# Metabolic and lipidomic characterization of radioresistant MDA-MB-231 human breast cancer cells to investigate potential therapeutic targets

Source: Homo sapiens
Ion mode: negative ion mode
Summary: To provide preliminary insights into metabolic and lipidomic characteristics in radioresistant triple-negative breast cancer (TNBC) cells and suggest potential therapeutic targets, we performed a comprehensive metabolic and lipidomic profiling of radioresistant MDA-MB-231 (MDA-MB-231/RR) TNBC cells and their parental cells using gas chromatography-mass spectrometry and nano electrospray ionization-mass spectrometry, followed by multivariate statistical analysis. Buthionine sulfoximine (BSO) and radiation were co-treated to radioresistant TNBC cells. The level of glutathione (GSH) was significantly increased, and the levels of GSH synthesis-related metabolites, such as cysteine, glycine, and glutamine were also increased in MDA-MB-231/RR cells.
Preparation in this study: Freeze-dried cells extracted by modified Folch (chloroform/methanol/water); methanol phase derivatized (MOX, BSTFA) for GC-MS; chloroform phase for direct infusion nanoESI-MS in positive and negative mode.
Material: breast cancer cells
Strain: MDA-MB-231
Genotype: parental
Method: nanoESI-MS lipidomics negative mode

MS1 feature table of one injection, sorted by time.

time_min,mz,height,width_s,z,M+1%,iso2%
0.85,719.6,4.1e3,2,-,-,-
0.85,864.7,3.3e3,6,1,63,-
0.85,580.6,2.6e3,5,-,-,-
0.85,533.2,2.5e3,6,-,-,-
0.85,1038.4,2.5e3,4,-,-,-
0.85,484.2,2.3e3,4,-,-,-
0.85,1014.9,2.2e3,2,-,-,-
0.85,630.4,2.0e3,3,-,-,-
0.85,807.4,5.2e3,4,-,-,-
0.85,534.3,4.0e3,7,-,-,-
0.85,809.2,3.6e3,6,-,-,-
0.85,633.1,3.2e3,9,-,-,-
0.85,550.6,3.1e3,12,-,-,-
0.85,632.4,3.0e3,2,-,-,-
0.85,812.6,2.4e3,6,-,-,-
0.85,862.7,2.2e3,2,-,-,-
0.85,560.3,4.5e3,7,-,-,-
0.85,630.6,2.9e3,3,-,-,-
0.85,577.0,2.7e3,9,-,-,-
0.85,746.7,2.6e3,3,-,-,-
0.85,814.4,2.2e3,4,-,-,-
0.86,539.2,5.0e3,1,-,-,-
0.86,748.6,4.8e3,4,-,-,-
0.86,576.3,3.2e3,2,-,-,-
0.86,1039.4,2.7e3,7,-,-,-
0.86,1065.2,2.7e3,4,-,-,-
0.86,635.1,2.6e3,3,-,-,-
0.86,606.3,2.3e3,3,-,-,-
0.86,548.1,2.0e3,2,-,-,-
0.86,606.7,4.2e3,3,-,-,-
0.86,888.7,3.6e3,6,1,77,-
0.86,762.4,3.1e3,8,-,-,-
0.86,862.5,3.0e3,2,-,-,-
0.86,1068.9,2.4e3,7,-,-,-
0.86,759.4,4.3e3,2,-,-,-
0.86,581.1,3.4e3,9,-,-,-
0.86,833.8,3.3e3,9,-,-,-
0.86,591.7,3.0e3,2,-,-,-
0.86,791.5,2.9e3,3,-,-,-
0.86,1086.6,2.4e3,3,-,-,-
